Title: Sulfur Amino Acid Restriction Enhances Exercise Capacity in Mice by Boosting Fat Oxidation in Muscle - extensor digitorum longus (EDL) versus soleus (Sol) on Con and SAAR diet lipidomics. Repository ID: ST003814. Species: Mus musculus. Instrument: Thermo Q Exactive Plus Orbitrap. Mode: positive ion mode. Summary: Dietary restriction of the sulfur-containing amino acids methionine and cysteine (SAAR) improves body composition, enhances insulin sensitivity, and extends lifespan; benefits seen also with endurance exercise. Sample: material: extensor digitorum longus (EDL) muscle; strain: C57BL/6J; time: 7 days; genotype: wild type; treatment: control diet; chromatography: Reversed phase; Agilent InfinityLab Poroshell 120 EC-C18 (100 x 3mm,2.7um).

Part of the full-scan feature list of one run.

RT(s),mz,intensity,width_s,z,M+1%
524,327.289,1.6e5,13,-,-
524,273.257,1.5e5,9,-,-
525,299.258,9.9e5,30,1,19
525,456.404,6.4e5,16,1,29
525,510.355,5.0e5,10,1,25
525,267.268,4.8e5,63,1,22
527,319.284,1.3e6,10,1,16
527,439.378,8.1e5,11,1,26
527,341.266,5.3e5,10,1,17
527,484.436,3.8e5,21,1,32
527,623.452,3.3e5,9,2,50
527,538.316,3.2e5,11,1,34
527,461.360,3.2e5,14,-,-
527,535.884,2.9e5,37,-,-
527,512.467,2.8e5,33,1,32
527,336.310,2.6e5,10,-,-
527,555.889,2.2e5,81,-,-
527,418.389,1.8e5,10,-,-
527,598.939,1.7e5,119,-,-
527,570.472,1.6e5,128,-,-
527,537.915,1.6e5,36,-,-
528,293.208,4.9e5,10,-,-
528,393.372,4.0e5,10,1,27
528,672.525,3.8e5,16,1,40
528,407.351,2.2e5,57,-,-
528,556.457,1.9e5,93,-,-
528,285.161,1.7e5,7,-,-
528,450.356,1.7e5,13,-,-
528,595.941,1.6e5,74,-,-
528,886.544,1.5e5,67,1,64
528,369.336,1.5e5,9,-,-
530,352.320,1.3e6,13,1,22
530,333.299,7.9e5,21,1,21
530,334.237,6.6e5,10,1,21
530,293.174,3.2e5,11,-,-
530,350.326,3.0e5,20,-,-
530,601.439,2.6e5,9,2,61
530,374.303,2.3e5,10,-,-
530,526.446,2.3e5,105,1,38
530,375.362,2.1e5,10,-,-
